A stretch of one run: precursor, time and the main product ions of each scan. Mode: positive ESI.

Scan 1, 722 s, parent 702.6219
309.2769:100 365.1294:87 310.2819:28 165.0887:23 272.2526:21 699.5510:14 311.2841:9 166.0894:9 175.1365:9 233.1721:8 255.2387:7 389.2198:7 631.4639:7 137.1277:6 404.2401:6 702.6244:6 385.3311:6 635.4886:5 498.3239:5 503.4274:5 415.9387:5 419.2537:5 201.1562:5 283.2660:5 430.3310:5 256.2368:5 340.1090:5 393.2793:5

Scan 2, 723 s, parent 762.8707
175.1299:100 233.1689:94 389.2494:88 117.0862:78 186.1209:66 505.3369:65 737.4962:63 157.1182:61 679.4593:59 563.3798:54 621.4144:53 447.2937:51 215.1406:46 438.2827:43 291.2123:42 445.2242:36 506.3325:32 273.1846:31 467.8148:30 331.2295:30 313.1952:28 390.2560:28 302.2032:28 99.0770:27 380.2478:26 525.3480:24 244.1628:23 197.1083:22

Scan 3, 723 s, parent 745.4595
609.4779:100 610.4776:52 327.2266:52 328.2300:25 701.5092:11 611.4890:10 741.6151:10 743.5891:10 319.2328:8 487.3461:8 133.0879:7 463.3161:7 269.2420:7 251.1957:7 175.1204:7 163.1452:6 181.1531:6 233.1645:6 376.2350:6 315.1862:6 612.4949:6 219.1775:6 156.1108:5 687.6067:5 118.0874:5 419.2557:5 702.5292:5 295.2050:5

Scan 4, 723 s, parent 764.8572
175.1284:100 389.2492:87 496.3314:86 157.1232:82 764.8516:75 233.1727:71 505.3297:70 159.1326:68 117.0870:67 447.2917:63 467.3002:62 563.3663:52 438.2869:51 244.1596:50 291.2160:49 621.4193:49 525.3463:47 679.4565:47 409.7664:45 554.3677:43 680.4595:42 215.1393:41 583.3912:41 331.2196:40 409.2624:39 99.0753:35 186.1209:35 497.3329:33

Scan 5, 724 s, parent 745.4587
327.2245:100 609.4820:83 610.4850:59 611.5002:27 743.5885:17 742.5901:12 403.2441:10 309.2790:9 197.0757:9 310.2756:9 701.5157:8 311.2794:8 131.0896:7 336.2218:7 356.2451:7 184.0661:7 463.3543:7 119.0792:7 89.0545:6 741.5882:6 83.0817:6 741.4352:6 227.2134:6 328.2280:6 331.1809:6 535.4595:6 221.1365:6 448.9561:6

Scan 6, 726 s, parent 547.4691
337.1064:100 547.4684:54 233.0774:45 239.2244:23 165.1661:22 295.2763:21 107.0800:20 335.1684:19 121.0968:18 207.1067:16 545.2228:15 377.3316:15

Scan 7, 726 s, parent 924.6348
922.0061:100 337.1005:38 611.4949:30 924.6408:29 365.1319:26 923.0100:25 922.1407:17 922.6533:17 921.6760:15 612.5064:14 609.4812:14 922.7267:12 338.1031:11 513.3876:10 613.5168:9 309.2850:8 585.4801:8 920.1258:7 922.6002:5 921.7640:5 558.4105:5 310.2758:4 920.7083:4 488.3145:4

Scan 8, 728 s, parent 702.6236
309.2772:100 365.1348:94 311.2896:19 165.0835:18 272.2572:15 387.2407:11 611.5041:11 184.0709:10 631.4789:10 353.2398:10 177.1068:9 702.6140:9 141.0935:9 632.5289:9 133.0767:8 233.0717:8 171.1422:8 700.5554:8 328.2292:8 327.2152:7 295.1639:7 164.0730:7 382.3820:7 125.0872:7 359.2289:7 117.0880:7 380.2480:7 279.2357:7

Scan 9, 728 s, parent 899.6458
337.1023:100 365.1350:39 899.6490:19 587.5029:15 338.1065:14 309.2783:13 585.4747:11 588.5026:10 897.7046:10 897.1126:8 583.4628:8 897.6109:7 896.6749:7 898.1036:6 233.1709:6 513.3914:6 895.6415:6 514.3866:6 557.4054:6 303.2325:6 255.2305:6 895.7452:5 895.1279:4 407.2757:4 415.2615:4 854.5994:4 559.4649:4

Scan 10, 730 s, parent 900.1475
337.1026:100 365.1352:30 338.1093:29 900.1341:20 897.6723:19 309.2771:18 587.4976:16 585.4952:15 897.7260:14 898.6452:11 588.4987:11 896.7013:10 687.8049:9 895.7307:8 897.6188:8 584.4681:8 293.1336:7 897.1124:7 504.5070:7 301.1310:7 513.3898:7 310.2798:7 339.1087:7 561.4984:7 896.7467:7 366.1320:6 299.1964:6 555.6276:6

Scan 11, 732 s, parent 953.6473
365.1338:100 611.5005:36 612.5072:26 337.1039:22 366.1374:16 949.1212:16 951.6869:13 281.2448:12 950.7912:12 790.6149:12 949.6462:11 299.7259:10 949.7264:10 950.1290:10 639.5303:9 640.5294:9 951.7322:9 677.4310:8 226.9505:8 367.1035:8 413.3236:8 297.2204:7 637.5348:7 614.5132:7 613.5029:7 642.5599:7 131.0640:7 326.8687:7

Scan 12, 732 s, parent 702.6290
365.1322:100 309.2757:65 165.0880:26 311.2896:18 273.2611:18 699.5863:18 337.1012:13 124.0877:11 635.5046:11 641.4346:9 176.1333:8 467.3065:8 272.2568:8 583.4888:8 227.2405:8 233.1449:7 257.2367:7 307.1856:7 568.3747:7 218.1939:7 583.9022:6 283.2564:6 665.4976:6 588.4615:6 616.0737:6 309.3564:6 446.3485:6 296.9902:6

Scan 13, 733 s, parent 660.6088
309.2769:100 311.2907:48 591.4851:30 310.2782:23 312.2967:14 447.2875:10 592.4916:9 621.4084:8 121.0989:8 175.1271:7 176.1334:7 265.2566:6 349.1912:6 622.4267:6 389.2430:6 390.2462:6 85.0934:5 379.2390:5 506.3345:5 594.3870:5 92.0518:5 239.1211:5 342.2305:5 114.0868:4 103.0506:4 593.8133:4 329.2418:4 496.3267:4

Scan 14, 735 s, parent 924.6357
922.0090:100 611.4980:48 337.1057:31 921.6514:25 924.6254:21 309.2705:19 923.0207:17 365.1335:14 922.1480:14 922.6776:10 612.5063:9 613.5045:9 513.3912:9 558.4192:8 609.4836:7 585.4790:6 411.2661:6 291.2697:5 921.7484:5 338.1143:5 157.0938:5 312.2969:5 920.1389:5 701.4970:5 201.1581:5 310.2746:5 907.6135:5 89.0559:4

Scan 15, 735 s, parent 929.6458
365.1329:100 337.1006:64 927.6158:52 366.1392:50 927.1064:46 926.6082:43 613.5182:22 281.2444:21 615.5422:20 338.1042:20 612.5004:17 309.2699:17 927.7710:16 226.9522:16 925.7684:15 614.5114:14 928.1021:13 929.6323:13 927.7328:12 609.4912:12 358.9538:12 588.4744:12 926.7190:11 611.5024:11 202.9008:10 587.5003:10 925.7043:10 627.5483:9

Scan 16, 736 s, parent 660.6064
309.2784:100 311.2943:52 591.4959:42 310.2802:38 592.4980:19 327.2259:15 115.0720:14 379.2760:11 505.3398:11 658.5433:8 351.2432:8 155.1134:7 621.4185:7 312.3030:7 117.0825:7 615.5022:7 339.2867:7 239.1193:6 107.0891:6 266.2586:6 328.9479:6 564.3793:6 233.0305:6 247.1952:6 127.1484:6 429.2722:6 209.1119:5 280.2632:5

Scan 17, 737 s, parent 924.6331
922.0111:100 924.6339:35 611.4977:31 923.0084:29 337.0982:26 309.2797:21 922.6604:17 612.4991:16 365.1353:16 922.6969:15 922.1514:14 513.4003:12 921.6644:11 310.2798:9 609.4693:7 922.7711:7 610.5010:6 921.7486:6 326.8704:6 558.4199:5 920.6908:5 465.3813:5 245.2213:5 446.1626:5 608.4564:5 607.4688:4 621.5558:4 352.2584:4

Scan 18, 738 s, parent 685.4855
617.5100:100 233.1716:40 447.2921:38 618.5140:36 505.3295:35 117.0872:35 380.2480:22 679.4582:21 157.1192:21 621.4138:21 389.2514:19 175.1322:19 115.0720:18 683.5529:16 683.5999:15 467.2987:15 563.3827:14 273.1830:13 215.1430:12 291.2133:12 622.4199:12 438.2854:11 682.6008:11 680.4587:11 283.2688:10 564.3780:10 186.1198:10 235.1545:10

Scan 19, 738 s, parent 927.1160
365.1344:100 337.1013:56 611.4988:50 924.1364:38 927.1208:34 924.6436:25 612.5018:25 925.1544:22 309.2762:20 924.7509:20 924.7023:19 610.4866:17 338.1001:17 279.2336:15 923.6716:15 311.2834:13 310.2922:13 615.5237:12 922.9971:12 558.4232:12 367.1487:12 330.7332:11 366.1362:10 514.3889:10 613.5207:10 117.0920:9 922.7056:9 151.1507:8

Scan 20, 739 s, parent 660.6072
309.2755:100 311.2891:50 591.4944:35 592.4943:24 310.2784:19 312.2925:18 327.2263:10 658.5364:9 175.1285:9 85.0963:8 239.1161:8 265.1400:7 379.2845:6 546.3797:6 378.2551:6 593.4921:6 481.2500:6 309.2341:5 97.0960:5 249.1026:5 191.1702:5 409.7693:5 593.5386:5 605.5231:5 378.3138:5 504.3029:5 657.4906:4 404.3307:4

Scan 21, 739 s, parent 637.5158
637.5213:100 327.2267:9 635.5094:7 265.2542:7 337.1003:6 328.2271:6 334.2708:6 338.0995:5 333.2777:5 149.1276:4 248.2419:4 635.5605:4 283.2627:4 250.2436:3 325.1923:3 154.1291:3 225.1080:3 266.2529:3 247.2426:3 395.3753:3 311.2866:3 226.9490:3 163.1497:3 447.3183:2 117.0857:2 91.0498:2 353.2421:2 327.2948:2

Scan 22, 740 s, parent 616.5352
309.2746:100 311.2914:29 310.2817:29 613.5039:24 614.5235:13 321.2374:7 333.2683:7 247.2383:7 561.4849:6 613.4550:4 109.0963:4

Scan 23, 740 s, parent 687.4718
617.5113:100 618.5157:37 687.4729:35 505.3364:24 563.3771:22 409.2674:19 619.5111:18 175.1315:18 447.2860:17 389.2449:17 680.4609:16 467.2998:15 380.2460:14 679.4583:14 233.1745:14 438.2804:13 621.4011:12 157.1190:12 117.0854:11 496.3280:11 115.0682:9 439.2840:9 409.7686:9 466.8172:9 583.3955:9 622.4126:8 564.3669:8 467.8127:8

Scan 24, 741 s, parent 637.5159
637.5190:100 327.2275:18 325.1965:7 337.1045:6 333.2720:5 225.1074:5 247.2364:5 265.2453:4 328.2381:4 149.1233:3 282.2769:3 634.5286:3 365.1251:3 94.0682:2 101.0544:2 164.1505:2 312.2992:2 95.0896:2 121.0976:2 264.2726:2 453.8399:2 583.3888:2 109.0947:2 309.2769:2 331.2600:2 353.2490:2 183.1387:2 612.8989:2

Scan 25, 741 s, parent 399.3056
399.3030:100 133.0913:11 158.0726:11 386.2667:7

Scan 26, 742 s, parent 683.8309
617.5098:100 365.1349:83 366.1371:73 233.1727:65 618.5097:57 175.1302:51 338.1054:50 505.3287:47 563.3755:45 679.4545:43 117.0864:36 337.1060:35 367.1356:31 447.2950:27 389.2517:26 621.4166:26 680.4594:24 215.1556:22 291.2114:22 186.1225:22 244.1608:22 115.0710:17 339.1091:17 564.3857:17 467.8016:16 681.5652:16 506.3362:15 448.2945:14

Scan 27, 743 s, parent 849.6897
849.6928:100 847.6742:55 255.2304:21 848.0591:18 337.1029:14 413.3846:14 617.5214:13 563.3903:12 267.1623:11 568.4536:11 226.9527:11 566.4290:11 245.1406:10 565.4261:10 185.1104:10 255.2043:10 159.1403:9 491.3816:9 239.0755:8 261.1472:8 229.1192:8 297.2616:8 533.4454:8 252.8763:8 568.4873:7 231.0029:7 397.2633:7 513.3106:7

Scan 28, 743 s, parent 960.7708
309.2771:100 960.7619:28 365.1349:21 307.2616:14 337.0933:11 310.2841:9 956.6241:8 557.4171:8 957.1498:7 329.2443:7 111.1173:7 413.3813:7 116.0722:6 293.1285:6 294.9356:6 601.4686:6 99.0799:6 366.1372:6 649.5645:6 602.2274:5 957.6284:5 308.2588:5 226.9425:5 575.3972:5 713.0546:5 602.4443:5 328.2047:5 959.1025:5

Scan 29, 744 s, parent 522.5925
522.5962:100 264.2644:14 180.9816:4 121.0989:4 270.3147:4 251.2332:4 503.3264:3 125.1253:3 456.9997:3 208.2035:3 177.1579:3 126.0933:3 201.1663:3 511.6680:2 235.0582:2

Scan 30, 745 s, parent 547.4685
547.4679:100 337.1067:16 283.2558:8 284.2714:8 351.1720:7 95.0822:7 338.0999:6 283.2227:6 165.1236:6 309.2968:5 264.2742:5 294.8795:5 417.3874:5 333.2946:5 179.1739:4 265.2668:4 224.0975:4 334.3218:4 233.0833:4 529.4990:4

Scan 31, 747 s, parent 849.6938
849.6937:100 847.6773:44 283.2640:21 565.4150:16 847.5781:15 846.6608:15 848.0753:14 514.3878:13 255.2355:12 637.5027:12 848.1183:11 218.2013:11 703.4834:11 189.1281:10 845.6572:10 145.0968:10 617.5037:10 158.9611:10 183.0982:10 265.0255:10 395.3629:10 513.4033:10 711.5648:9 395.3925:9 360.2981:9 457.3234:9 175.1438:9 546.3176:9

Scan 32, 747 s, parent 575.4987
575.5003:100 337.1030:37 573.4903:32 338.1099:29 261.1052:29 365.1353:25 233.0859:17 262.1039:15 366.1340:12 249.2439:10 573.4009:9 207.1398:9 305.2161:6 335.1841:6 572.6228:6 226.9404:6

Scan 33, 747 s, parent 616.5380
309.2773:100 311.2932:28 310.2795:20 613.5125:13 614.5116:12 333.2665:5 331.2576:5 172.1401:4

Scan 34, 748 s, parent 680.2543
365.1345:100 337.1018:46 366.1370:23 338.1080:10 447.2944:4 563.3774:4 505.3327:4

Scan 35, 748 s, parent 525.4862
522.5926:100 523.5959:81 265.2425:12 270.3125:11 337.1022:11 283.2732:10 95.0794:9 109.0946:8 289.1454:8 232.9525:8 121.0929:8 237.2850:7 125.0908:7 155.1260:7 247.2362:7 251.2283:7 248.2551:6 177.1586:6 299.3485:6 523.6848:6 126.0983:6 163.1454:6 523.8583:6 191.1784:5 261.2504:5 234.2285:5 520.4390:5 180.9799:5

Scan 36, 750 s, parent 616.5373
309.2768:100 311.2907:38 310.2814:23 614.4998:12 319.2164:10 613.5242:9 616.5341:9 312.3023:6 203.1771:5 327.2285:5 147.1122:4 331.2543:4 193.1190:4

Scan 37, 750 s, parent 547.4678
547.4665:100 337.1035:36 333.2761:18 319.2569:16 85.0956:8 347.2923:8 124.0846:7 98.1086:6 296.3068:6 545.3439:6 111.1116:6 153.1265:5 334.2816:5 153.0519:5 231.0699:5 333.3286:5 283.2532:5 171.1461:5 95.0809:5 162.9949:5 114.0886:5 324.0298:4 248.2492:4 175.1453:4 202.1057:4 284.2698:4 123.1089:4 237.0580:4

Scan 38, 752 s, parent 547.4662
547.4656:100 337.1023:16 319.2561:8 333.2708:5 334.2737:5 237.1830:4 233.0751:4 194.2029:4 338.1109:3 178.1650:3 339.1147:3 545.3566:3 320.2502:3 283.2576:3 133.0924:2 121.0951:2 264.2715:2 230.0875:2 309.1347:2 234.1447:2 343.0498:2 319.2158:2 298.3370:2 347.2888:2 412.9406:2 545.4446:2 296.8931:2 545.3008:2

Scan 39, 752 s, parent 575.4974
573.4803:100 575.4949:97 337.1010:67 365.1329:48 261.1078:44 338.1115:21 233.0894:11 233.1255:9 366.1443:9 337.1930:8 327.8693:8 233.1499:8 339.1022:8 181.0948:7 320.2628:7 283.0638:7 311.3003:7 119.0821:7 315.3051:7 319.2511:7 165.1532:6 337.3260:6 191.1174:6 230.0873:6 329.1902:6 262.1090:6 348.2919:5

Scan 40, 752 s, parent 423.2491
180.9842:100 162.9750:41 152.9894:24 198.9949:16 134.9781:12 274.2514:8 321.1414:7 154.9883:7 337.0927:6 365.1279:6 124.9917:5 336.1621:5

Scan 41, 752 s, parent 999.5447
337.1024:100 338.1048:15 685.4302:11 686.4473:5

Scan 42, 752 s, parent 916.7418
309.2762:100 365.1328:30 916.7452:28 310.2747:15 913.1025:14 603.5291:8 366.1376:8 226.9472:7 912.7425:7 337.1091:6 353.2172:6 777.6194:5 573.4839:5 913.6909:4 353.2958:4 131.0709:4 514.3991:4 890.5611:4 337.2445:4 848.6468:4 912.5831:4 913.5862:4 914.6755:4 722.5797:4

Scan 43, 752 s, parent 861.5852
337.1009:100 547.4639:58 283.2572:30 338.1044:25 548.4680:13 309.2712:12 117.0847:12 859.7125:11 226.9445:10 389.2484:9 337.3187:9 549.4727:8 339.1026:8 310.2805:8 284.2631:8 554.3830:8 97.0972:7 143.1071:7 223.1532:7 339.3302:7 411.2890:7 796.5443:7 255.1745:7 293.1346:6 496.3501:6 282.1869:6 467.7897:6 93.0620:6

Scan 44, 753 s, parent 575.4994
575.4971:100 573.4812:87 337.0977:58 261.1045:22 338.1007:20 365.1339:18 573.4061:13 243.0943:8 347.2913:8 380.7393:8 83.0871:8 305.2552:7 336.9388:7 319.2577:7 293.1988:7 297.8955:7 331.9344:7 572.5500:7 375.3224:7 333.2742:6 286.2462:6 242.1124:6 275.2253:6 244.9162:5

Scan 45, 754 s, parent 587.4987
283.2600:100 587.4966:48 284.2650:45 365.1516:6 177.1632:6 178.9678:6 263.2332:6 85.0962:6 291.2177:6 301.0647:5 553.4257:5 247.2390:5 306.2808:5 138.1165:5 172.9973:5 283.2111:5 147.0033:4 333.2394:4

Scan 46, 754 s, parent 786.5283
124.0825:100 445.2404:29 783.8646:27 261.1119:15 783.5142:9 125.0851:8 783.1945:8 505.3630:8 784.5902:8 548.4661:6 189.1149:6 784.5347:6 386.1765:5 380.2250:5 254.1371:4 680.4598:4 784.6408:4 257.2232:4 531.4117:4 116.0759:4 396.3740:4 427.0569:4 500.3502:4

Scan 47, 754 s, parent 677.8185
365.1332:100 663.4522:56 337.1023:45 607.3900:26 366.1372:20 664.4543:17 608.3918:10 338.1054:10 551.3237:9

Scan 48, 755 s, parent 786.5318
124.0841:100 445.2301:19 783.8622:13 783.5287:13 784.1960:11 783.6214:10 784.5436:9 125.0872:8 720.5076:7 784.6115:6 309.2757:6 784.8867:6 163.1188:5 243.1525:5 157.1192:5 192.9985:5 88.0395:5 107.0817:5 163.1486:4 227.1174:4 146.0766:4 135.1105:4 530.4138:4

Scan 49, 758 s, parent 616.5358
309.2744:100 311.2891:18 310.2785:16 247.2401:10 333.2389:10 613.5179:8 616.5389:8 312.2905:8 305.2474:7 337.0947:5 547.4750:5 95.0813:5 265.2527:4

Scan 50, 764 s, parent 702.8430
365.1358:100 637.5149:34 175.1271:27 233.1746:26 387.2395:17 99.0746:17 621.4091:16 311.2872:15 233.0324:15 331.2125:14 117.0872:11 389.2671:11 700.5776:11 447.2845:10 645.5288:10 234.1808:10 235.1119:9 309.2765:9 438.7956:9 680.4476:9 256.2314:9 638.5165:9 362.9298:8 319.2393:8 293.2044:8 433.3603:8 187.1453:8 407.2965:8

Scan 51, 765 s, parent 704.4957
365.1343:100 637.5164:20 366.1358:17 175.1319:9 157.1185:8 233.1693:7 638.5178:6 117.0867:6 701.5527:5 438.2860:5 291.2154:4

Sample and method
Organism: Homo sapiens
Mass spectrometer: maXis
Study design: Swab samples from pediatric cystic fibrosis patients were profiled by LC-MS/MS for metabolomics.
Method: maXis LC-MS/MS
Clinical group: pediatric cystic fibrosis
Dataset: Pediatric CF samples
Accession: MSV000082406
